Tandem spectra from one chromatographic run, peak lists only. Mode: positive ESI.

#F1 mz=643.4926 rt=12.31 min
264.2670,15; 282.2773,23; 301.2932,10; 318.3022,11; 333.2784,61; 334.2803,17; 340.3607,19; 622.5984,28; 623.6183,23; 640.4499,10; 640.6274,66; 641.4745,73; 641.6265,34; 643.4950,100

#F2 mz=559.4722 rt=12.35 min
95.0868,8; 199.1481,9; 266.2500,8; 277.2228,8; 353.3178,8; 523.4491,18; 524.4612,9; 540.4747,9; 543.4337,8; 545.4928,11; 556.4502,14; 557.4141,8; 557.4571,33; 559.4702,100

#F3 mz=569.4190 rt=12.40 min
137.0582,3; 138.0663,3; 165.0563,3; 180.1156,4; 187.1514,2; 191.1047,8; 208.1083,2; 219.1321,3; 262.1551,13; 263.1552,3; 566.4931,3; 567.4031,11; 567.4725,3; 569.4158,100

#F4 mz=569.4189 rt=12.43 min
123.0432,2; 191.1058,7; 206.2038,1; 262.1500,2; 263.1656,1; 290.1837,4; 291.1907,2; 300.2882,2; 531.4497,1; 566.4849,3; 566.5713,1; 567.4114,4; 567.4995,2; 569.4193,100

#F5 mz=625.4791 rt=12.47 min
219.1329,2; 225.0413,3; 247.1701,4; 279.2283,4; 318.2063,2; 346.2475,6; 555.3966,2; 587.5120,2; 607.4715,3; 609.4753,3; 622.0276,3; 623.3645,3; 623.4626,46; 625.4796,100

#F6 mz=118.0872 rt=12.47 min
104.0204,9; 118.0877,100

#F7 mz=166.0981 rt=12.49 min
124.0846,17; 126.0626,8; 131.0524,9; 148.0907,7; 166.0953,100

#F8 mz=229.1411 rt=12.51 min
83.0860,8; 108.0457,8; 109.0610,8; 145.9534,8; 163.9712,9; 184.8692,8; 187.0992,6; 189.1138,15; 229.1401,100

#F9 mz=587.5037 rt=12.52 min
109.1044,3; 123.1208,4; 133.0992,3; 147.1158,3; 321.2764,3; 357.3148,4; 523.4443,5; 524.4598,3; 542.4656,4; 569.4970,8; 570.4288,4; 584.4703,18; 585.4846,57; 587.5013,100

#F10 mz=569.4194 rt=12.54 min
189.1217,2; 191.1036,4; 192.1111,2; 219.1008,2; 233.1124,1; 261.1472,1; 262.1511,1; 290.1863,3; 291.1863,1; 543.1107,1; 567.4027,3; 567.4813,2; 567.5348,1; 569.4188,100

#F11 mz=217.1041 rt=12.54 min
100.0757,10; 190.1301,5; 217.1031,100

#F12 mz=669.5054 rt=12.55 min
123.1184,3; 264.9552,3; 307.2654,4; 342.1958,4; 345.2348,3; 346.2379,3; 505.3286,3; 648.6250,4; 666.5363,9; 666.5793,10; 666.6529,5; 667.4974,15; 667.6417,4; 669.5051,100

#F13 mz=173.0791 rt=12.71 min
118.0639,7; 130.0625,20; 151.9474,5; 173.0795,100

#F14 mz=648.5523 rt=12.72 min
125.0930,8; 173.1320,8; 245.2267,11; 275.1657,8; 279.2234,11; 319.2286,9; 324.2017,8; 342.2208,11; 389.3647,9; 613.5208,10; 629.5044,11; 645.5073,100; 646.5095,50; 648.5501,52

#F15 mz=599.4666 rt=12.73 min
147.1175,6; 219.1381,6; 247.1359,10; 277.2152,9; 307.2657,5; 318.2154,9; 389.3427,18; 417.3741,24; 489.3883,19; 585.4845,18; 586.5008,6; 596.4426,13; 597.4510,100; 599.4657,98

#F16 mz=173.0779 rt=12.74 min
77.9286,15; 130.0633,20; 131.0701,12; 133.9273,5; 156.0970,9; 173.0782,100

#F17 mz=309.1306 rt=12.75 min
137.1104,8; 143.1057,7; 164.1019,9; 167.0363,9; 185.0175,16; 189.1662,9; 244.2087,7; 251.2128,7; 261.1802,5; 267.1295,8; 270.2858,13; 307.1499,13; 307.2653,19; 309.1324,100

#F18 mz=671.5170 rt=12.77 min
263.1588,3; 279.2369,3; 307.2603,2; 346.2465,3; 347.2464,6; 348.2918,3; 364.2638,3; 391.7844,3; 668.4887,9; 668.5735,3; 669.4193,8; 669.5095,63; 669.9681,5; 671.5209,100

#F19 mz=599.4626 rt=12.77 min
133.0969,5; 135.1185,5; 137.1359,5; 307.2632,7; 318.2177,13; 348.2634,6; 389.3334,11; 417.3836,6; 471.3826,8; 489.3942,9; 585.4886,16; 596.5114,11; 597.4515,70; 599.4622,100

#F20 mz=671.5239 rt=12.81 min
95.0869,3; 231.2130,2; 233.1579,4; 263.1572,2; 275.1599,3; 335.2266,2; 347.2522,5; 364.2578,6; 668.3587,2; 668.4898,6; 668.5952,2; 669.5043,69; 669.9316,3; 671.5236,100

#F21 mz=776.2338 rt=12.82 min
184.0748,60; 223.0650,39; 225.0452,24; 281.0500,23; 285.0095,24; 297.0853,23; 299.0581,38; 341.0194,23; 355.0704,64; 356.0706,22; 359.0266,25; 371.1000,100; 372.1000,29; 445.1227,33

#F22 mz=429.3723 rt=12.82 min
79.0559,8; 97.1030,8; 111.1187,16; 131.0864,9; 144.0990,9; 159.0862,8; 165.0907,35; 173.0965,7; 177.0902,13; 191.1053,12; 338.3422,8; 427.3004,35; 427.3663,10; 429.3770,100

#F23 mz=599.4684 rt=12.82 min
107.0843,7; 175.1511,7; 219.1299,8; 318.2199,6; 389.3455,6; 417.3707,10; 503.4090,7; 557.4621,6; 584.4715,6; 585.4874,17; 596.4332,6; 596.5269,7; 597.4512,100; 599.4662,81

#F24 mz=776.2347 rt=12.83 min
184.0735,26; 223.0650,23; 281.0508,15; 285.0083,18; 299.0609,38; 355.0708,41; 356.0682,16; 359.0280,14; 371.1013,100; 372.1014,30; 373.0997,15; 445.1183,39; 446.1208,18; 503.1097,18

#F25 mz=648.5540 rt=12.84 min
95.0863,9; 109.1006,7; 159.1138,5; 277.2113,6; 280.2410,10; 308.2621,5; 571.5143,5; 585.5024,7; 589.5067,8; 603.5051,7; 645.5095,100; 646.4515,8; 646.4988,38; 648.5537,35

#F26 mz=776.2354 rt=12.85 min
184.0741,100; 223.0641,30; 225.0411,18; 266.9951,17; 285.0095,20; 299.0657,28; 355.0671,65; 356.0751,22; 371.1011,70; 372.1042,18; 429.0791,24; 445.1183,23; 773.5752,18; 774.5709,23

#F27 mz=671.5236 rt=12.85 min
158.8284,2; 194.1262,2; 263.1567,4; 345.2424,2; 364.2615,5; 422.3366,2; 569.4305,2; 657.5304,2; 668.4855,6; 669.3293,2; 669.4061,3; 669.5081,46; 669.9658,3; 671.5223,100

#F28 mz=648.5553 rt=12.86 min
107.0840,6; 123.1167,7; 150.1389,6; 208.1677,5; 279.2288,9; 335.2837,6; 346.2458,5; 586.4913,5; 603.4988,8; 645.4340,11; 645.5070,100; 646.4257,9; 646.5148,47; 648.5553,20

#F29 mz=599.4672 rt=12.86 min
153.0880,5; 191.1066,7; 241.1945,5; 290.1846,10; 315.2341,5; 417.3673,9; 489.3968,9; 503.4110,15; 585.4925,17; 596.4288,9; 596.4999,17; 597.3885,8; 597.4473,100; 599.4595,81

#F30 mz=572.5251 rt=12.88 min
90.0571,6; 95.0865,4; 264.2692,17; 265.2497,7; 282.2812,19; 283.2843,5; 300.2915,16; 536.5016,8; 537.5186,6; 554.5124,27; 555.5143,14; 569.4156,21; 570.4200,15; 572.5229,100

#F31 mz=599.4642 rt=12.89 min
97.1029,7; 185.1399,5; 191.1047,17; 192.1081,8; 219.1336,4; 225.1627,5; 269.2253,5; 417.3690,10; 557.4561,11; 585.4937,14; 596.4375,6; 596.5131,7; 597.4494,100; 599.4656,53

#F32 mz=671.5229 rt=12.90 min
101.0687,3; 137.0950,2; 207.1322,3; 263.1651,2; 276.1699,2; 277.2113,2; 307.1846,3; 335.2164,2; 347.2578,6; 364.2623,4; 668.4863,4; 669.4337,5; 669.5091,37; 671.5221,100

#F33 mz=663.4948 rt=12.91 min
109.1027,2; 307.2701,2; 403.2607,2; 421.2665,10; 523.4754,10; 524.4780,2; 551.4940,2; 553.4993,3; 576.4622,9; 645.4794,4; 660.5225,10; 661.4559,3; 661.5455,6; 663.4918,100

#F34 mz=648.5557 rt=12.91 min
81.0713,3; 85.1085,3; 123.1156,3; 265.2195,3; 279.2350,5; 287.2374,3; 307.2723,3; 308.2586,3; 403.3663,3; 585.4825,4; 586.4875,3; 645.5082,100; 646.5108,43; 648.5584,15

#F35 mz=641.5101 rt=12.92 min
106.0526,26; 145.0598,31; 237.2187,33; 266.2477,28; 294.2436,100; 295.2481,20; 312.2545,17; 330.2596,21; 381.2750,21; 399.2851,34; 536.4788,19; 623.4976,34; 639.4963,14; 641.5051,77

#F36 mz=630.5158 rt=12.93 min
271.2263,5; 285.2405,2; 307.2633,3; 609.4813,4; 610.4953,3; 611.5057,8; 612.5175,4; 613.5208,2; 626.4949,3; 627.4938,100; 628.4256,3; 628.4990,50; 630.5115,20

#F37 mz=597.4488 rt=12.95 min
151.1152,4; 191.1040,13; 219.1357,7; 229.1466,4; 247.1804,5; 253.1137,5; 290.1897,6; 319.2429,6; 469.4105,4; 560.4872,6; 594.5137,9; 595.4503,6; 595.5181,17; 597.4487,100

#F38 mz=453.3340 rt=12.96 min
98.9721,4; 101.0706,5; 127.0362,5; 158.9881,6; 183.0473,7; 186.9958,4; 187.0367,51; 188.0482,12; 194.1038,4; 228.0873,6; 450.4222,10; 451.3148,4; 451.3911,5; 453.3326,100

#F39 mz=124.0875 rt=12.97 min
83.0637,1; 124.0870,100

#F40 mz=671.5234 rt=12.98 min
180.1079,1; 223.1378,1; 263.1622,4; 264.2125,1; 307.1843,2; 308.2035,1; 347.2521,2; 347.3655,1; 364.2531,3; 374.3192,1; 668.4930,3; 669.4191,3; 669.5065,28; 671.5240,100

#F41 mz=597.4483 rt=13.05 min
121.1004,6; 134.1030,8; 137.0932,5; 191.1083,7; 219.0908,6; 289.9856,5; 290.1821,12; 384.6688,5; 475.3728,6; 513.4576,5; 561.4882,5; 595.4192,8; 595.5119,48; 597.4504,100

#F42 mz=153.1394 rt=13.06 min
136.0880,5; 153.1396,100

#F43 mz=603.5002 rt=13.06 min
123.1195,11; 279.2333,10; 291.2316,8; 485.3973,7; 491.4077,11; 503.4057,19; 585.4870,18; 587.5061,30; 588.4966,9; 589.5154,14; 600.4636,11; 601.3878,7; 601.4804,100; 603.4934,50

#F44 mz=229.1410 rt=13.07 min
112.1360,16; 149.0571,5; 149.0741,8; 186.9785,11; 189.1196,8; 211.1284,8; 229.1416,100

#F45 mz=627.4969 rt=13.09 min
99.0801,2; 139.1097,2; 247.1257,2; 318.2144,2; 346.2578,2; 602.5186,1; 611.5011,4; 612.5166,2; 613.5241,2; 624.4968,5; 625.3857,4; 625.4269,4; 625.4811,48; 627.4954,100

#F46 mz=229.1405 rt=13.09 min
119.9768,9; 163.9692,5; 229.1425,100

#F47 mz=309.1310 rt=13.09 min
81.0709,12; 107.0876,13; 149.0939,4; 191.1774,8; 195.0937,8; 255.8955,9; 260.8785,8; 268.2965,7; 285.1700,9; 293.2081,6; 307.1428,10; 309.1276,100

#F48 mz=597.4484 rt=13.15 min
89.0608,4; 110.1040,4; 175.1180,4; 219.0978,6; 290.1791,5; 438.3041,5; 533.4462,6; 559.4675,4; 580.5555,5; 594.4417,6; 594.4919,10; 594.5334,7; 595.5057,76; 597.4491,100

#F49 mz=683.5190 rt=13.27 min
79.0569,4; 121.1024,8; 241.2012,4; 322.2817,5; 361.1592,4; 376.2537,6; 600.7458,5; 641.5352,5; 651.4900,5; 664.5673,5; 669.5389,5; 680.5225,7; 681.5063,25; 683.5255,100

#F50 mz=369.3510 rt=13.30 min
81.0713,4; 95.0862,5; 109.1024,5; 111.1162,4; 123.1167,4; 135.1170,11; 147.1177,14; 149.1320,5; 161.1326,10; 163.1476,3; 175.1479,9; 201.1668,4; 215.1772,4; 369.3496,100

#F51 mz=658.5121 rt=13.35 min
109.1036,9; 122.0263,18; 135.1176,15; 160.0439,7; 326.2691,18; 358.2400,100; 359.2471,19; 360.2327,8; 619.4283,8; 654.5121,8; 655.5234,52; 656.4881,10; 656.5284,32; 658.5140,34

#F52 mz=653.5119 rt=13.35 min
122.0260,4; 222.1597,4; 263.2322,3; 287.2099,4; 302.2715,4; 346.2463,8; 358.2382,10; 435.7480,4; 605.5188,5; 650.4826,10; 650.5894,6; 651.4982,27; 651.6056,4; 653.5104,100

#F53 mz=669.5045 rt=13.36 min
133.0986,3; 193.1196,4; 194.1267,4; 229.1947,4; 275.1593,8; 359.2808,4; 361.2388,3; 412.6507,3; 531.4478,5; 630.4581,4; 638.5312,4; 666.5135,10; 667.5000,11; 669.5067,100

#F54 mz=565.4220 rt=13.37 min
109.1027,5; 173.0940,21; 174.0952,7; 191.1028,10; 243.1360,9; 258.1588,22; 264.2661,5; 330.2538,27; 331.2591,9; 405.3711,15; 406.3763,10; 546.5075,4; 547.5131,4; 565.4208,100

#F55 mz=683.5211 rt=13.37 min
87.0416,2; 135.1251,3; 208.1696,2; 232.0189,3; 307.2585,6; 308.2548,3; 308.2791,3; 484.4450,2; 542.4633,3; 651.4762,3; 680.4886,14; 681.5032,17; 681.6043,3; 683.5237,100

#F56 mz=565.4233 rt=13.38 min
133.1031,3; 173.0941,14; 258.1575,16; 259.1660,5; 264.2738,4; 330.2529,13; 331.2645,6; 405.3755,7; 545.4977,2; 547.4993,3; 562.4871,4; 563.3877,4; 563.4620,3; 565.4244,100

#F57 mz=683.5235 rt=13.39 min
166.1311,2; 226.1808,2; 310.8495,2; 359.2838,2; 542.4092,3; 561.3158,2; 627.5073,2; 645.4372,2; 649.4702,3; 680.1107,2; 680.4926,8; 681.3850,4; 681.5137,14; 683.5247,100

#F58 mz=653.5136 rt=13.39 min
247.1705,5; 264.2680,3; 317.2110,4; 342.2173,3; 346.2489,11; 347.2518,5; 348.2552,3; 572.4540,3; 650.4910,11; 650.5801,16; 651.4144,4; 651.5020,44; 651.5705,7; 653.5105,100

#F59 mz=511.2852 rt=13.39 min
142.9394,100; 160.9553,9; 165.1262,7; 202.1222,6; 253.2173,6; 268.1612,7; 300.2697,6; 314.1185,6; 466.9196,7; 467.3656,8; 468.3133,7; 508.3168,6; 508.4636,6; 511.2843,55

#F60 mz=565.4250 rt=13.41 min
173.0937,15; 258.1603,20; 259.1586,5; 282.2800,11; 283.2769,5; 309.3337,6; 310.3119,8; 311.3198,8; 330.2532,26; 331.2590,9; 562.3197,6; 562.4790,6; 563.4254,5; 565.4224,100

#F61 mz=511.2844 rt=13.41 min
110.0699,4; 115.9642,4; 142.9394,100; 144.9349,7; 210.0943,6; 311.1099,6; 327.1725,4; 462.4057,4; 467.3485,14; 468.3422,5; 488.2845,4; 492.4631,4; 509.4260,6; 511.2792,19

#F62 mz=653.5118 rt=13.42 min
307.2622,4; 344.2286,3; 346.2482,9; 347.2510,3; 348.2627,4; 571.5115,2; 573.5225,3; 589.5092,2; 650.4337,3; 650.4866,6; 650.5741,8; 651.4944,53; 651.5897,2; 653.5129,100

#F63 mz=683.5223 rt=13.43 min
101.0715,4; 125.1371,2; 157.1029,2; 196.9320,3; 259.1998,2; 309.2690,2; 443.3420,3; 589.5272,2; 619.5021,3; 635.5137,2; 663.5403,2; 680.4938,9; 681.5057,17; 683.5186,100

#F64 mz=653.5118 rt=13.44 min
273.1798,3; 275.1610,3; 330.2488,3; 344.2225,3; 346.2482,6; 347.2531,3; 573.5383,3; 589.5211,3; 650.4865,5; 650.5712,7; 651.3978,3; 651.4940,54; 651.5764,6; 653.5119,100

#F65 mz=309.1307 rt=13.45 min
79.0528,11; 81.0723,16; 132.0638,8; 192.1209,9; 209.1504,9; 233.2203,15; 261.2083,12; 289.2178,13; 291.0593,11; 307.1524,9; 307.2505,10; 309.1315,100

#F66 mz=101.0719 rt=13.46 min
98.0110,13; 101.0720,100

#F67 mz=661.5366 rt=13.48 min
155.1535,10; 305.2503,13; 307.2652,14; 489.4072,10; 523.4689,9; 607.4003,14; 619.4401,11; 629.4554,12; 642.5731,9; 657.5453,9; 658.5191,29; 658.5445,33; 659.5244,83; 661.5349,100

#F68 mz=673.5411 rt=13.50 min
151.1466,2; 185.1370,3; 209.1244,2; 225.2174,2; 264.1667,2; 305.2645,3; 307.2613,5; 370.2543,3; 613.5256,4; 669.5045,5; 670.5076,15; 671.4462,3; 671.5194,45; 673.5356,100

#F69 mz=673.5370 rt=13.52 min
165.0882,3; 247.1661,4; 307.2610,3; 321.2864,3; 366.2768,3; 609.4882,5; 629.5222,3; 638.5213,3; 669.4987,4; 670.5107,20; 671.3802,3; 671.4317,3; 671.5238,38; 673.5361,100

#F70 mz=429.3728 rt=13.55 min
163.1154,5; 164.0894,5; 164.1147,4; 165.0918,73; 177.0917,7; 191.1117,8; 203.1004,4; 206.1240,4; 215.1510,4; 219.1408,10; 233.1607,5; 275.1478,4; 427.3002,8; 429.3704,100

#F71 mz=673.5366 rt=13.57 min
95.0870,4; 135.1157,4; 164.8851,4; 271.1699,4; 609.5078,4; 613.5167,6; 632.4676,4; 669.4095,4; 670.4277,7; 670.5057,30; 670.5732,6; 671.4479,5; 671.5180,72; 673.5328,100

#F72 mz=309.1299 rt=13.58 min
81.0692,13; 91.0541,12; 95.0871,21; 109.0988,14; 121.1023,18; 123.1156,16; 139.1120,13; 154.0605,17; 179.1400,13; 185.0083,15; 251.1606,14; 307.2093,13; 307.2594,25; 309.1273,100

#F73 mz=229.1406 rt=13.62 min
117.9803,10; 119.9728,9; 133.0777,12; 142.9809,10; 163.9656,9; 165.9598,6; 186.9840,7; 211.1279,12; 229.1413,100

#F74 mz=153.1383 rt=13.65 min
152.0790,4; 152.1177,10; 153.0996,6; 153.1382,100

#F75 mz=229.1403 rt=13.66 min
90.9873,7; 119.9727,12; 121.0293,11; 145.9531,16; 148.0884,15; 163.9690,9; 164.9705,10; 186.9845,7; 188.1148,11; 229.1422,100

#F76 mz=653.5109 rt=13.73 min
233.1464,2; 259.2008,1; 273.1847,1; 275.1640,3; 308.2608,2; 330.2512,1; 344.2327,3; 345.2384,2; 346.2509,5; 589.5149,2; 650.4288,2; 650.5663,3; 651.4980,40; 653.5137,100

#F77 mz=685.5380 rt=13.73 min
195.0688,2; 233.0527,2; 263.1648,3; 264.2638,2; 282.2757,5; 294.1657,2; 347.2789,2; 380.1807,2; 546.4188,2; 666.6400,4; 682.6271,2; 683.5198,18; 683.6471,2; 685.5406,100

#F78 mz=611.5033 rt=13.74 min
164.9232,8; 263.1621,15; 273.1882,6; 330.2557,6; 331.2619,8; 370.2327,7; 568.4537,6; 568.5041,6; 591.5375,5; 608.4326,13; 609.3383,6; 609.4240,9; 609.4922,84; 611.5043,100

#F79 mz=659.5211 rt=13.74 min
263.1615,5; 269.2404,5; 282.2847,8; 307.2630,5; 571.5255,5; 572.5080,5; 615.5346,5; 645.5415,9; 655.5267,10; 656.5281,100; 656.6259,14; 657.5315,49; 657.6232,11; 659.5232,84

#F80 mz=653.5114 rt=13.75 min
180.1080,2; 233.1474,2; 275.1558,2; 287.1661,2; 344.2279,4; 345.2434,2; 346.2474,14; 347.2527,2; 348.2632,2; 609.4199,1; 615.5203,3; 650.5083,2; 651.4993,27; 653.5113,100

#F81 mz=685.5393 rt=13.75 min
138.1323,2; 217.0827,2; 263.1656,4; 264.2726,2; 300.2949,3; 445.3686,2; 446.3789,3; 648.6310,2; 682.5514,3; 682.6378,2; 683.4470,2; 683.5244,10; 683.6316,2; 685.5381,100

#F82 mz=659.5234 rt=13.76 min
263.1617,8; 282.2882,7; 300.2714,6; 307.2555,5; 571.5125,7; 638.6073,9; 643.5665,6; 655.5244,15; 656.5327,100; 656.6240,13; 657.4746,17; 657.5269,33; 657.6113,6; 659.5211,92

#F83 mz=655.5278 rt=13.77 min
346.2498,9; 348.2670,2; 652.5040,13; 653.5134,100; 655.5263,93

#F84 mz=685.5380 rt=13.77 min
252.2700,2; 263.1639,5; 282.2775,4; 309.3773,2; 445.3642,2; 586.4614,2; 593.5251,2; 631.4481,2; 666.6367,2; 682.6376,2; 682.6777,2; 683.4534,3; 683.5219,10; 685.5391,100

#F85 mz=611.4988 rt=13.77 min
81.0722,5; 137.0960,6; 137.1340,6; 187.1518,6; 297.2031,5; 330.2532,11; 335.3014,5; 369.3547,7; 471.3826,8; 511.4189,5; 608.4236,60; 609.4307,37; 609.4840,98; 611.4986,100

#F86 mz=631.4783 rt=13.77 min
83.0877,8; 267.1332,24; 306.1227,6; 324.2055,37; 362.1856,9; 474.3165,22; 530.3794,24; 586.4395,32; 587.4445,22; 628.4218,8; 628.4978,20; 629.4026,6; 629.5146,65; 631.4697,100

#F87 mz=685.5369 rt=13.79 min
83.0649,2; 101.0724,8; 245.1580,2; 263.1549,3; 264.2734,2; 282.2777,2; 445.3657,5; 573.5247,3; 585.4603,2; 666.6580,3; 682.5554,2; 683.4248,2; 683.5285,7; 685.5357,100

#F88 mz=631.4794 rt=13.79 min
267.1317,13; 307.2680,10; 324.2032,24; 363.1938,8; 418.2490,11; 474.3153,27; 475.3228,9; 530.3763,19; 586.4360,29; 587.4428,28; 628.4960,12; 629.4376,9; 629.5113,29; 631.4703,100

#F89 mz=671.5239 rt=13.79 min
163.1486,8; 223.1373,10; 303.1504,8; 324.1939,12; 345.2342,11; 521.2723,8; 631.4709,26; 632.2010,9; 632.4737,61; 668.4733,9; 669.3466,7; 669.4147,24; 669.5118,57; 671.5258,100

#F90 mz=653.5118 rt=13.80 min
95.0879,1; 233.1537,3; 237.1450,1; 247.1702,2; 307.2659,4; 308.2670,2; 344.2334,2; 345.2390,1; 346.2542,5; 347.2494,1; 608.4189,1; 609.4100,1; 651.4961,16; 653.5112,100

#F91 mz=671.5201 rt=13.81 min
82.9469,6; 267.1329,7; 324.2042,7; 325.2054,5; 335.1789,4; 394.2521,5; 630.5118,6; 631.4664,28; 632.4693,36; 633.4727,12; 668.5469,7; 669.4162,14; 669.5098,36; 671.5217,100

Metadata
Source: Mus musculus
Mass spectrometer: maXis
Preparation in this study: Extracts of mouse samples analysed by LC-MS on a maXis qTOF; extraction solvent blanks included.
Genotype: wild type
Model: MUP-uPA
Title: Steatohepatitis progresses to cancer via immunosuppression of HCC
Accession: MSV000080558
